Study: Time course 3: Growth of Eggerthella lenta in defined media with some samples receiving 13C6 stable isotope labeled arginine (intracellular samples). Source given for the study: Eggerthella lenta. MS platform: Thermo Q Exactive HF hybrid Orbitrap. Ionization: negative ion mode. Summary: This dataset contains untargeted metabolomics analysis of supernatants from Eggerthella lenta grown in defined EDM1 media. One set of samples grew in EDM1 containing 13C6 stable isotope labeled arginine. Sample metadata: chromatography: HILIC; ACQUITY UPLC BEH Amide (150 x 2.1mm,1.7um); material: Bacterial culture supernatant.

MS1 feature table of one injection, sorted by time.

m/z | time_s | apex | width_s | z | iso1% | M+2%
299.919 | 658 | 9.1e3 | 30 | - | - | -
209.927 | 658 | 7.9e3 | 3 | - | - | -
114.990 | 658 | 7.7e3 | 15 | - | - | -
256.893 | 658 | 7.2e3 | 48 | - | - | -
100.905 | 658 | 7.2e3 | 3 | - | - | -
239.903 | 659 | 6.9e4 | 40 | - | - | -
236.930 | 659 | 1.8e4 | 21 | - | - | -
203.929 | 659 | 7.9e3 | 53 | - | - | -
211.915 | 659 | 7.3e3 | 36 | - | - | -
163.941 | 659 | 7.3e3 | 23 | - | - | -
273.884 | 659 | 7.2e3 | 92 | - | - | -
105.019 | 659 | 6.9e3 | 15 | - | - | -
233.931 | 660 | 3.4e4 | 73 | - | - | -
146.969 | 660 | 1.5e4 | 8 | - | - | -
117.022 | 660 | 1.2e4 | 13 | - | - | -
91.009 | 660 | 8.1e3 | 8 | - | - | -
283.913 | 660 | 7.0e3 | 10 | - | - | -
237.931 | 660 | 8.8e3 | 24 | - | - | -
229.973 | 661 | 7.7e3 | 27 | - | - | -
91.000 | 662 | 1.7e4 | 22 | - | - | -
146.961 | 662 | 1.5e4 | 20 | - | - | -
180.862 | 662 | 1.3e4 | 41 | - | - | -
148.939 | 662 | 6.9e3 | 20 | - | - | -
212.133 | 663 | 1.3e4 | 13 | - | - | -
118.030 | 663 | 1.1e4 | 29 | - | - | -
147.000 | 664 | 1.7e4 | 10 | - | - | -
134.875 | 664 | 1.3e4 | 19 | - | - | -
174.999 | 664 | 1.0e4 | 28 | - | - | -
116.921 | 665 | 6.0e4 | 23 | - | - | -
136.872 | 665 | 1.2e4 | 30 | - | - | -
82.972 | 665 | 7.3e3 | 23 | - | - | -
348.860 | 666 | 1.4e4 | 44 | - | - | -
212.020 | 666 | 1.3e4 | 18 | - | - | -
174.914 | 666 | 1.0e4 | 12 | - | - | -
100.905 | 668 | 8.0e3 | 25 | - | - | -
191.928 | 669 | 8.9e3 | 19 | - | - | -
61.979 | 671 | 2.2e4 | 26 | - | - | -
124.984 | 671 | 7.5e3 | 11 | - | - | -
194.856 | 672 | 7.9e3 | 32 | - | - | -
117.022 | 673 | 1.3e4 | 12 | - | - | -
146.969 | 674 | 2.1e4 | 9 | - | - | -
178.865 | 674 | 9.5e3 | 55 | - | - | -
186.906 | 674 | 8.4e3 | 13 | - | - | -
91.019 | 675 | 4.4e4 | 11 | - | - | -
117.041 | 675 | 2.3e4 | 10 | - | - | -
128.063 | 675 | 9.6e3 | 8 | - | - | -
116.953 | 675 | 8.4e3 | 8 | - | - | -
310.858 | 675 | 7.9e3 | 19 | - | - | -
142.041 | 675 | 7.6e3 | 12 | - | - | -
263.856 | 675 | 7.5e3 | 23 | - | - | -
91.030 | 676 | 8.6e3 | 16 | - | - | -
61.998 | 677 | 1.9e4 | 17 | - | - | -
116.997 | 677 | 1.3e4 | 5 | - | - | -
177.041 | 677 | 8.6e3 | 17 | - | - | -
151.040 | 677 | 8.4e3 | 42 | - | - | -
115.898 | 677 | 7.4e3 | 20 | - | - | -
117.042 | 678 | 1.6e4 | 19 | - | - | -
174.829 | 678 | 1.5e4 | 29 | - | - | -
201.848 | 678 | 1.0e4 | 23 | - | - | -
375.844 | 678 | 8.3e3 | 27 | - | - | -
326.853 | 678 | 7.1e3 | 12 | - | - | -
162.894 | 678 | 7.1e3 | 27 | - | - | -
534.805 | 678 | 7.0e3 | 4 | - | - | -
230.874 | 678 | 7.6e3 | 19 | - | - | -
240.911 | 680 | 7.8e3 | 16 | - | - | -
183.082 | 680 | 6.9e3 | 39 | - | - | -
117.022 | 681 | 1.5e4 | 9 | - | - | -
146.972 | 681 | 1.4e4 | 15 | - | - | -
90.988 | 682 | 4.6e4 | 15 | - | - | -
116.013 | 682 | 1.0e4 | 14 | - | - | -
128.010 | 682 | 9.3e3 | 16 | - | - | -
326.830 | 682 | 8.8e3 | 8 | - | - | -
119.024 | 682 | 8.0e3 | 30 | - | - | -
163.847 | 682 | 7.7e3 | 19 | - | - | -
302.899 | 682 | 1.1e4 | 23 | - | - | -
116.906 | 682 | 1.1e4 | 16 | - | - | -
146.961 | 683 | 1.5e4 | 4 | - | - | -
128.038 | 683 | 7.1e3 | 23 | - | - | -
91.020 | 684 | 4.6e4 | 14 | - | - | -
146.998 | 684 | 2.0e4 | 7 | - | - | -
146.969 | 684 | 1.7e4 | 14 | - | - | -
112.988 | 684 | 1.2e4 | 13 | - | - | -
116.058 | 684 | 1.2e4 | 34 | - | - | -
118.030 | 684 | 9.0e3 | 11 | - | - | -
169.834 | 684 | 8.2e3 | 12 | - | - | -
117.025 | 684 | 7.8e3 | 11 | - | - | -
199.899 | 685 | 2.0e4 | 70 | - | - | -
116.953 | 685 | 8.5e3 | 16 | - | - | -
212.134 | 686 | 1.2e4 | 8 | - | - | -
128.063 | 686 | 7.8e3 | 16 | - | - | -
146.973 | 689 | 1.1e4 | 11 | - | - | -
116.996 | 689 | 1.7e4 | 33 | - | - | -
127.040 | 689 | 7.6e3 | 23 | - | - | -
212.017 | 690 | 1.4e4 | 44 | - | - | -
308.864 | 690 | 9.4e3 | 27 | - | - | -
229.973 | 690 | 8.0e3 | 41 | - | - | -
146.972 | 693 | 1.1e4 | 6 | - | - | -
232.952 | 693 | 7.8e3 | 22 | - | - | -
194.856 | 693 | 7.8e3 | 7 | - | - | -
119.025 | 694 | 7.7e3 | 30 | - | - | -
213.073 | 694 | 7.5e3 | 35 | - | - | -
95.976 | 695 | 1.1e4 | 33 | - | - | -
184.950 | 695 | 8.0e3 | 30 | - | - | -
180.978 | 695 | 7.6e3 | 22 | - | - | -
100.905 | 696 | 9.5e3 | 21 | - | - | -
290.854 | 696 | 9.2e3 | 98 | - | - | -
212.080 | 697 | 1.4e4 | 8 | - | - | -
178.933 | 697 | 8.5e3 | 35 | - | - | -
257.959 | 697 | 1.3e4 | 10 | - | - | -
180.982 | 698 | 9.9e3 | 10 | - | - | -
161.850 | 698 | 7.3e3 | 5 | - | - | -
128.038 | 698 | 7.0e3 | 21 | - | - | -
138.907 | 699 | 9.2e3 | 82 | - | - | -
100.905 | 700 | 8.5e3 | 7 | - | - | -
173.922 | 700 | 6.9e3 | 22 | - | - | -
158.046 | 700 | 1.3e4 | 19 | - | - | -
186.077 | 700 | 7.4e3 | 23 | - | - | -
142.041 | 702 | 7.9e3 | 10 | - | - | -
179.981 | 703 | 2.1e4 | 35 | - | - | -
152.979 | 703 | 6.0e4 | 33 | - | - | -
150.983 | 703 | 2.1e4 | 21 | - | - | -
178.936 | 703 | 7.7e3 | 8 | - | - | -
196.985 | 703 | 7.5e3 | 5 | - | - | -
159.860 | 703 | 7.3e3 | 45 | - | - | -
132.840 | 703 | 7.2e3 | 44 | - | - | -
257.955 | 704 | 1.9e4 | 22 | - | - | -
100.905 | 704 | 8.2e3 | 7 | - | - | -
125.873 | 705 | 5.3e4 | 83 | - | - | -
154.974 | 705 | 4.1e4 | 37 | - | - | -
210.950 | 705 | 2.7e4 | 25 | - | - | -
117.021 | 705 | 1.6e4 | 22 | - | - | -
222.985 | 705 | 1.2e4 | 14 | - | - | -
316.874 | 705 | 8.2e3 | 8 | - | - | -
177.041 | 705 | 8.1e3 | 8 | - | - | -
231.955 | 705 | 7.9e3 | 5 | - | - | -
224.922 | 706 | 1.5e4 | 10 | - | - | -
195.968 | 706 | 1.2e4 | 9 | - | - | -
134.988 | 706 | 9.0e3 | 25 | - | - | -
149.024 | 706 | 8.9e3 | 14 | - | - | -
98.939 | 706 | 8.6e3 | 13 | - | - | -
191.867 | 706 | 7.0e3 | 16 | - | - | -
91.020 | 707 | 4.8e4 | 8 | - | - | -
242.900 | 707 | 8.3e3 | 26 | - | - | -
252.997 | 710 | 1.2e4 | 34 | - | - | -
146.962 | 710 | 1.2e4 | 16 | - | - | -
91.030 | 710 | 8.9e3 | 14 | - | - | -
163.847 | 710 | 7.6e3 | 28 | - | - | -
146.969 | 712 | 1.9e4 | 16 | - | - | -
112.988 | 712 | 1.2e4 | 8 | - | - | -
91.007 | 714 | 1.6e4 | 6 | - | - | -
91.019 | 715 | 4.9e4 | 15 | - | - | -
226.966 | 715 | 7.4e3 | 5 | - | - | -
146.972 | 716 | 1.8e4 | 16 | - | - | -
174.952 | 718 | 7.4e3 | 6 | - | - | -
